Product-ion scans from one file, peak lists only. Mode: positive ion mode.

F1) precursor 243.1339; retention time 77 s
s >50%: 243.134

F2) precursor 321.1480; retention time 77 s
s >50%: 243.134	321.148

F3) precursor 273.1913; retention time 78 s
s >50%: 273.191

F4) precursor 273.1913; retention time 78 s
s >50%: 151.958	195.948	213.959
m 15-50%: 61.011	62.019	90.948	105.917	118.925	133.948	136.935	194.990	213.000	273.191
w <15%: 55.935	71.930	72.937	79.021	108.958	117.917	123.927	124.936	135.927	153.938	165.938	166.995	183.949	185.006	236.975

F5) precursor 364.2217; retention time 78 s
s >50%: 364.222

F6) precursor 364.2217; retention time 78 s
s >50%: 177.054	364.222
m 15-50%: 100.076	145.028
w <15%: 188.176

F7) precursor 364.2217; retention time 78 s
s >50%: 177.054	364.223
m 15-50%: 100.076	145.028

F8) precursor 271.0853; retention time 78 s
s >50%: 79.022
m 15-50%: 116.005

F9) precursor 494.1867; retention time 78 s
s >50%: 494.187

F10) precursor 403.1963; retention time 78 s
s >50%: 403.196

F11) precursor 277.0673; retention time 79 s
s >50%: 277.067

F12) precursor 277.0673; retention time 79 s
s >50%: 79.022
m 15-50%: 116.005

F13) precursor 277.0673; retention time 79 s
s >50%: 79.022
m 15-50%: 116.006	146.007

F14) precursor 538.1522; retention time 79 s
s >50%: 301.105	429.210
m 15-50%: 262.098	300.097	301.079	340.112	538.153
w <15%: 302.103	430.213

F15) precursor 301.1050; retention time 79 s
s >50%: 301.105
m 15-50%: 300.097

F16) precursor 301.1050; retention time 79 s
s >50%: 61.011	62.019	223.944	262.098
m 15-50%: 79.022	84.960	98.976	180.984	194.999	214.086	222.911	223.091	244.087

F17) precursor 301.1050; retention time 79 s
s >50%: 61.011	62.019	79.022	180.984	223.943	262.098
m 15-50%: 84.960	92.029	98.975	162.973	177.007	214.085	222.911	223.092

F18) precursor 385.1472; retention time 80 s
s >50%: 385.147

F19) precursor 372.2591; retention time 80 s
s >50%: 89.060	327.201	372.259
m 15-50%: 92.028	133.086

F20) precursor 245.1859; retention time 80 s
s >50%: 244.097
m 15-50%: 245.186
w <15%: 245.100

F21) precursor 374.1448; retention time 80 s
s >50%: 274.201	374.145

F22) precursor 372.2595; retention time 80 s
s >50%: 89.060	327.201	372.258

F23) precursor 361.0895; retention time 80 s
s >50%: 267.044	339.107
m 15-50%: 306.052	361.090

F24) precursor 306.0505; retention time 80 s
s >50%: 267.044
m 15-50%: 306.051
w <15%: 268.041

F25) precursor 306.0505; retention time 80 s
s >50%: 147.044
m 15-50%: 79.021
w <15%: 119.049	148.047	222.994

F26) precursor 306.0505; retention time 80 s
s >50%: 147.044
m 15-50%: 79.021
w <15%: 92.029	119.049	134.979	222.995

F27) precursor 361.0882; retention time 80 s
s >50%: 92.029	361.088

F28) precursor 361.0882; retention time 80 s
s >50%: 92.029	361.088

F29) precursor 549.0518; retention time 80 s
s >50%: 267.044
m 15-50%: 306.051	549.052
w <15%: 268.041

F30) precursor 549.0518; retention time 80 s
s >50%: 471.039

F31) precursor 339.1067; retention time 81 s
s >50%: 339.107

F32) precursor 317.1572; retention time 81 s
s >50%: 317.158

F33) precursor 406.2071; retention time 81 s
s >50%: 406.207

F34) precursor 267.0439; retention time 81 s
s >50%: 147.044
m 15-50%: 79.021	119.049	144.947

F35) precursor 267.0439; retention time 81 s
s >50%: 79.021	144.947	147.044

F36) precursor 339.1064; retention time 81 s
s >50%: 147.044
w <15%: 119.049

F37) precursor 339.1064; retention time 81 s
s >50%: 147.044
w <15%: 119.049

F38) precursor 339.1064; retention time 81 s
s >50%: 147.043
w <15%: 92.027

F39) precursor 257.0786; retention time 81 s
s >50%: 218.072	257.079
w <15%: 217.064

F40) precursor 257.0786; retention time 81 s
s >50%: 134.956	150.951	178.946	196.957
m 15-50%: 152.967	168.962
w <15%: 61.011	72.938	79.022	89.940	90.948	158.997	188.070	197.076	212.969	218.072	219.973

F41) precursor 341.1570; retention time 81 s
s >50%: 341.157
w <15%: 303.094

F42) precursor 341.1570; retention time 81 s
s >50%: 341.157

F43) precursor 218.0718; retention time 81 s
s >50%: 218.072
w <15%: 217.064

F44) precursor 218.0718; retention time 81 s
s >50%: 79.022	188.070
m 15-50%: 86.097	158.118	218.072

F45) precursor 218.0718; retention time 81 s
s >50%: 79.022	86.097	148.956	188.070

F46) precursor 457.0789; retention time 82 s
s >50%: 176.009	240.987	256.960	301.957	420.186
m 15-50%: 177.006	260.064	273.962	299.071	319.001	421.190	425.142
w <15%: 179.017	183.995	191.978	204.000	215.125	219.010	219.973	221.006	228.965	238.201	247.005	258.956	275.958	303.953	364.196	406.207

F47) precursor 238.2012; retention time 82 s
s >50%: 59.050	192.962	193.970
m 15-50%: 92.025	92.031

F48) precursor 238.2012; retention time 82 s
s >50%: 59.050	79.022	192.962
m 15-50%: 92.028	117.091	193.970

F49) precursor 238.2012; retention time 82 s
s >50%: 192.962
m 15-50%: 59.050

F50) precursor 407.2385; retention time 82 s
s >50%: 407.239
m 15-50%: 274.129

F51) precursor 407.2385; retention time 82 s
s >50%: 92.029	323.195
